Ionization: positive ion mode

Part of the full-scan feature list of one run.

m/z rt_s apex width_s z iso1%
638.663 928 3.0e1 9 - -
595.618 928 2.4e1 5 - -
103.961 928 2.3e1 10 - -
575.545 928 2.0e1 7 - -
244.895 928 1.9e1 4 - -
100.964 928 1.9e1 13 - -
635.642 928 1.8e1 6 - -
715.196 928 1.7e1 10 - -
170.098 928 1.0e1 7 - -
146.986 928 3.2e1 6 - -
610.627 928 3.1e1 4 - -
496.489 928 3.0e1 9 - -
600.553 928 1.9e1 5 - -
629.575 928 1.4e1 5 - -
716.678 928 1.2e1 3 - -
101.973 928 1.0e1 7 - -
454.441 928 9.1e0 6 - -
284.920 929 3.5e1 6 - -
574.547 929 3.2e1 5 - -
646.632 929 2.9e1 11 - -
537.527 929 2.7e1 15 - -
453.795 929 2.6e1 11 - -
567.577 929 2.5e1 10 - -
157.085 929 9.1e0 5 - -
245.887 929 3.9e1 10 - -
609.630 929 2.0e1 4 - -
113.518 929 1.3e1 5 - -
562.540 930 4.3e1 7 - -
634.637 930 4.3e1 4 - -
484.493 930 2.1e1 8 - -
643.585 930 9.1e0 4 - -
149.025 930 8.3e0 3 - -
115.967 931 3.8e1 9 - -
592.589 931 3.6e1 19 - -
711.672 931 7.1e0 3 - -
540.550 931 4.1e1 4 - -
608.611 931 4.0e1 14 1 53
579.588 931 2.4e1 7 - -
480.460 931 2.2e1 6 - -
584.520 931 1.6e1 4 - -
113.967 931 1.5e1 12 - -
647.641 931 1.4e1 4 - -
547.511 931 1.2e1 3 - -
637.304 931 1.1e1 3 - -
630.606 932 3.1e1 10 - -
605.589 932 2.4e1 5 - -
506.479 932 2.1e1 10 - -
561.537 932 1.9e1 6 - -
518.476 932 1.6e1 4 - -
156.994 932 1.3e1 11 - -
576.550 932 4.5e1 6 - -
621.635 932 2.7e1 2 - -
256.922 932 2.0e1 5 - -
625.646 932 1.6e1 6 - -
673.658 932 1.4e1 7 - -
679.682 932 1.3e1 4 - -
511.501 932 1.3e1 4 - -
519.477 932 9.1e0 5 - -
622.632 933 4.4e1 5 - -
604.587 933 3.7e1 29 - -
146.987 933 3.1e1 10 - -
658.613 933 2.5e1 4 - -
603.575 933 2.2e1 7 - -
102.092 933 1.1e1 4 - -
620.617 933 4.3e1 8 - -
548.528 933 3.4e1 3 - -
692.701 933 2.2e1 9 - -
598.610 933 1.9e1 4 - -
470.470 933 1.4e1 10 - -
568.581 934 3.9e1 7 - -
616.585 934 3.1e1 6 - -
591.565 934 2.7e1 6 - -
589.550 934 2.2e1 8 - -
285.924 934 1.1e1 3 - -
510.500 934 3.9e1 7 - -
596.619 934 3.7e1 5 - -
563.547 934 2.7e1 12 - -
674.661 934 2.5e1 5 - -
607.603 934 2.3e1 3 - -
524.527 935 4.6e1 19 - -
522.509 935 4.5e1 8 1 48
624.654 935 3.3e1 7 - -
662.668 935 3.0e1 7 - -
142.994 935 2.2e1 5 - -
667.693 935 1.0e1 5 - -
721.750 935 9.6e0 3 - -
574.541 935 3.3e1 4 - -
572.526 935 2.3e1 3 - -
468.460 935 1.7e1 12 - -
584.510 935 1.6e1 4 - -
556.598 935 1.4e1 5 - -
672.658 936 2.1e1 5 - -
648.651 936 3.1e1 4 - -
607.598 936 2.8e1 4 - -
704.692 936 2.0e1 3 - -
217.115 936 8.1e0 6 - -
471.478 936 6.1e0 5 - -
688.678 937 2.6e1 7 - -
553.546 937 2.6e1 4 - -
652.676 937 2.6e1 3 - -
272.902 937 6.5e0 4 - -
223.990 937 4.2e1 3 - -
508.495 937 3.5e1 16 - -
597.610 937 1.6e1 6 - -
712.679 937 1.3e1 6 - -
492.462 937 1.3e1 4 - -
102.510 937 9.1e0 6 - -
582.593 938 3.7e1 11 - -
649.645 938 2.0e1 2 - -
742.717 938 8.1e0 6 - -
617.421 938 6.1e0 3 - -
315.195 938 6.1e0 6 - -
510.509 939 3.7e1 3 - -
512.523 939 3.1e1 9 - -
614.553 939 3.1e1 5 - -
496.497 939 2.8e1 14 - -
632.614 939 3.7e1 9 - -
553.559 939 3.3e1 9 - -
145.959 939 3.0e1 3 - -
484.491 939 2.7e1 6 - -
589.543 939 2.2e1 9 - -
535.507 939 1.8e1 10 - -
679.690 939 1.5e1 6 - -
486.521 939 1.5e1 3 - -
625.645 939 1.4e1 6 - -
113.520 939 1.1e1 8 - -
648.641 940 3.1e1 3 - -
676.688 940 2.5e1 4 - -
385.361 940 2.4e1 6 - -
715.198 940 2.1e1 6 - -
698.662 940 1.5e1 3 - -
570.482 940 1.5e1 3 - -
660.652 940 3.1e1 4 - -
569.596 940 3.0e1 6 - -
644.624 940 2.7e1 6 - -
651.681 940 2.1e1 7 - -
100.957 940 1.4e1 3 - -
513.534 940 1.3e1 6 - -
707.657 940 6.1e0 5 - -
525.528 941 2.5e1 6 - -
466.446 941 1.8e1 4 - -
544.484 941 1.0e1 5 - -
543.582 941 6.5e0 5 - -
646.635 941 4.4e1 6 - -
548.523 941 4.2e1 5 - -
540.551 941 4.1e1 8 - -
610.619 941 3.7e1 3 - -
102.132 941 2.7e1 26 - -
680.706 941 2.4e1 5 - -
569.585 941 2.4e1 5 - -
656.604 941 2.1e1 6 - -
413.278 941 1.7e1 6 - -
511.507 941 1.3e1 5 - -
140.960 941 9.6e0 4 - -
519.460 941 9.1e0 4 - -
112.975 941 7.1e0 6 - -
163.995 941 7.1e0 4 - -
616.583 942 4.1e1 10 - -
141.959 942 3.8e1 4 - -
560.516 942 3.5e1 4 - -
664.672 942 3.3e1 9 - -
621.618 942 2.3e1 4 - -
186.988 942 4.2e1 5 - -
101.012 942 2.6e1 7 - -
633.623 942 2.2e1 5 - -
586.545 942 2.1e1 3 - -
138.980 942 1.9e1 5 - -
631.616 942 1.7e1 3 - -
241.895 942 1.7e1 5 - -
286.907 942 1.7e1 4 - -
684.647 942 1.4e1 4 - -
841.536 943 4.2e1 4 - -
145.964 943 2.9e1 9 - -
498.509 943 1.9e1 4 - -
700.683 943 1.3e1 4 - -
504.459 943 1.2e1 6 - -
481.459 943 8.1e0 5 - -
618.611 943 4.5e1 6 - -
842.520 943 2.9e1 4 - -
101.511 943 2.2e1 19 - -
273.263 943 2.1e1 4 - -
244.893 943 1.3e1 4 - -
115.971 944 3.1e1 4 - -
690.685 944 2.9e1 7 - -
558.506 944 2.7e1 7 - -
109.525 944 9.1e0 10 - -
743.734 944 8.1e0 3 - -
105.961 944 8.0e0 5 - -
650.669 944 3.9e1 15 - -
589.563 944 2.7e1 4 - -
643.599 944 1.8e1 8 - -
712.698 944 1.0e1 5 - -
136.025 944 1.0e1 3 - -
103.959 945 2.9e1 10 - -
672.633 945 2.4e1 6 - -
639.664 945 2.1e1 5 - -
579.570 945 3.7e1 13 - -
635.634 945 2.3e1 8 - -
642.603 945 1.6e1 4 - -
526.539 946 4.3e1 20 - -
510.502 946 3.9e1 6 - -
637.662 946 2.6e1 7 - -
384.343 946 2.1e1 5 - -
684.652 946 1.8e1 6 - -
244.890 946 1.5e1 6 - -
102.095 946 1.4e1 8 - -
185.994 946 1.2e1 5 - -
534.509 946 3.8e1 9 - -
565.562 946 3.5e1 11 - -
593.597 946 3.1e1 4 - -
553.564 946 2.9e1 5 - -
555.565 946 2.0e1 4 - -
629.585 946 1.7e1 5 - -
183.966 946 1.6e1 4 - -
519.490 946 1.2e1 6 - -
245.891 947 3.0e1 5 - -
145.959 947 2.9e1 4 - -
397.230 947 2.7e1 6 - -
497.506 947 1.6e1 5 - -
407.337 947 1.4e1 3 - -
102.511 947 7.7e0 4 - -
676.684 947 2.5e1 5 - -
115.968 947 1.7e1 5 - -
499.505 947 1.5e1 3 - -
354.193 947 1.2e1 4 - -
156.998 947 1.1e1 8 - -
498.504 948 2.4e1 4 - -
688.669 948 2.3e1 6 - -
339.349 948 2.2e1 6 - -
640.671 948 2.1e1 4 - -
645.619 948 2.1e1 7 - -
612.628 948 2.1e1 7 - -
632.612 948 4.6e1 6 1 64
588.548 948 4.4e1 5 - -
500.528 948 1.1e1 3 - -
574.536 949 3.7e1 12 - -
496.494 949 2.9e1 9 - -
615.572 949 2.7e1 5 - -
686.662 949 2.0e1 7 - -
453.790 949 1.4e1 5 - -
396.240 949 1.3e1 5 - -
659.626 949 1.3e1 6 - -
663.446 949 8.1e0 5 - -
638.651 949 3.6e1 4 - -
494.475 949 2.3e1 4 - -
511.510 949 2.0e1 5 - -
241.887 949 1.4e1 5 - -
137.967 949 9.1e0 3 - -
577.556 950 3.7e1 24 - -
666.686 950 3.2e1 9 - -
603.574 950 2.9e1 10 - -
591.568 950 2.7e1 6 - -
535.515 950 2.6e1 9 - -
498.512 950 2.6e1 9 - -
631.598 950 2.4e1 10 - -
537.527 950 2.1e1 4 - -
113.522 950 8.1e0 5 - -
527.417 950 6.2e0 5 - -
141.000 950 4.4e1 17 - -
664.682 950 3.5e1 6 - -
558.515 950 2.1e1 7 - -
470.480 950 1.9e1 6 - -
105.961 950 1.5e1 4 - -
137.972 950 1.3e1 5 - -
529.442 950 1.1e1 4 - -
215.131 950 1.0e1 6 - -
751.510 950 8.1e0 5 - -
522.518 951 4.1e1 9 - -
602.573 951 3.6e1 6 - -
581.602 951 2.7e1 4 - -
605.589 951 2.5e1 11 - -
675.673 951 1.7e1 4 - -
573.507 951 1.4e1 6 - -
157.089 951 1.3e1 7 - -
112.522 951 4.5e1 12 - -
632.620 951 3.9e1 4 - -
616.587 951 3.4e1 6 - -
649.647 951 2.3e1 5 - -
142.993 951 2.1e1 7 - -
484.493 951 1.8e1 4 - -
559.501 951 1.7e1 8 - -
182.198 951 1.7e1 7 - -
714.687 951 1.3e1 2 - -
356.825 951 6.1e0 4 - -
510.511 952 3.7e1 4 - -
607.604 952 2.7e1 3 - -
115.971 952 1.8e1 7 - -
170.098 952 1.5e1 4 - -
533.485 952 1.3e1 5 - -
646.628 952 3.8e1 8 - -
677.682 952 1.7e1 17 - -
157.089 952 1.3e1 7 - -
669.644 952 1.1e1 7 - -
540.558 953 4.6e1 6 - -
628.563 953 3.0e1 5 - -
583.621 953 2.2e1 6 - -
692.696 953 2.2e1 8 - -
657.616 953 1.9e1 5 - -
927.251 953 1.8e1 10 - -
217.111 953 1.7e1 5 - -
586.557 953 1.6e1 3 - -
671.636 953 1.5e1 4 - -
482.851 953 6.1e0 3 - -
567.579 953 3.6e1 9 - -
644.621 953 3.4e1 4 - -
113.017 953 3.3e1 10 - -
542.566 953 2.6e1 4 - -
102.130 953 2.5e1 9 - -
525.531 953 2.5e1 2 - -
698.666 953 1.7e1 5 - -
443.345 953 1.3e1 4 - -
183.973 953 1.2e1 2 - -
526.530 954 4.4e1 6 - -
658.622 954 3.2e1 4 - -
593.588 954 3.1e1 9 - -
553.565 954 3.0e1 7 - -
589.559 954 2.9e1 4 - -
686.661 954 2.4e1 3 - -
672.654 954 2.3e1 7 - -
468.471 954 8.1e0 3 - -
709.757 954 6.1e0 3 - -
650.657 954 4.3e1 6 - -
662.659 954 3.3e1 7 - -
678.695 954 3.2e1 9 - -
656.618 954 2.7e1 5 - -
518.482 954 1.9e1 6 - -
716.736 954 1.6e1 4 - -
250.181 954 1.0e1 4 - -
722.616 954 9.1e0 4 - -
498.503 955 2.8e1 5 - -
145.961 955 2.5e1 8 - -
494.467 955 2.2e1 5 - -
523.509 955 1.6e1 4 - -
136.030 955 1.4e1 9 - -
613.535 955 1.3e1 6 - -
391.293 955 1.1e1 4 - -
928.256 955 1.0e1 6 - -
581.591 955 3.8e1 7 - -
484.488 955 2.2e1 5 - -
413.274 955 2.2e1 8 - -
508.490 956 2.9e1 7 - -
527.542 956 1.8e1 7 - -
142.997 956 1.7e1 3 - -
241.894 956 1.5e1 7 - -
637.662 956 2.4e1 5 - -
285.306 957 3.1e1 4 - -
678.692 957 3.1e1 9 - -
612.643 957 2.2e1 4 - -
587.546 957 1.7e1 4 - -
732.729 957 1.5e1 2 - -
478.457 957 9.1e0 5 - -
635.637 957 2.9e1 5 - -
589.549 957 2.5e1 6 - -
688.680 957 2.5e1 3 - -
617.577 957 2.2e1 4 - -
101.013 957 1.8e1 5 - -
183.964 957 1.1e1 3 - -
582.605 958 4.4e1 3 - -
618.598 958 4.3e1 9 - -
609.619 958 3.4e1 6 - -
645.622 958 2.0e1 7 - -
601.559 958 1.8e1 5 - -
623.616 958 1.6e1 3 - -
539.544 958 3.1e1 13 - -
534.505 958 2.8e1 6 - -
701.654 958 1.9e1 7 - -
659.650 958 1.8e1 3 - -
718.710 958 1.4e1 4 - -
708.730 958 1.3e1 3 - -
512.520 959 3.7e1 14 - -
690.689 959 3.0e1 10 - -
532.484 959 2.1e1 5 - -
525.519 959 1.9e1 3 - -
721.589 959 8.1e0 6 - -
551.533 959 2.7e1 5 - -
598.518 959 1.7e1 3 - -
183.972 959 1.0e1 3 - -
124.089 959 8.1e0 14 - -
588.558 960 4.1e1 7 - -
534.515 960 3.6e1 8 - -
674.666 960 3.2e1 15 - -
549.517 960 2.6e1 4 - -
685.655 960 2.4e1 3 - -
684.643 960 2.3e1 4 - -
569.596 960 2.3e1 4 - -
496.501 960 2.2e1 4 - -
561.523 960 2.1e1 4 - -
136.027 960 1.9e1 6 - -
565.546 960 2.7e1 3 - -
572.520 960 2.0e1 3 - -
716.710 960 1.5e1 5 - -
695.633 960 8.1e0 3 - -
636.648 961 4.4e1 6 - -
646.622 961 3.9e1 7 - -
630.598 961 3.8e1 13 1 61
146.985 961 3.6e1 6 - -
145.960 961 2.1e1 5 - -
627.699 961 8.1e0 5 - -
454.436 961 8.1e0 4 - -
632.607 961 4.4e1 4 - -
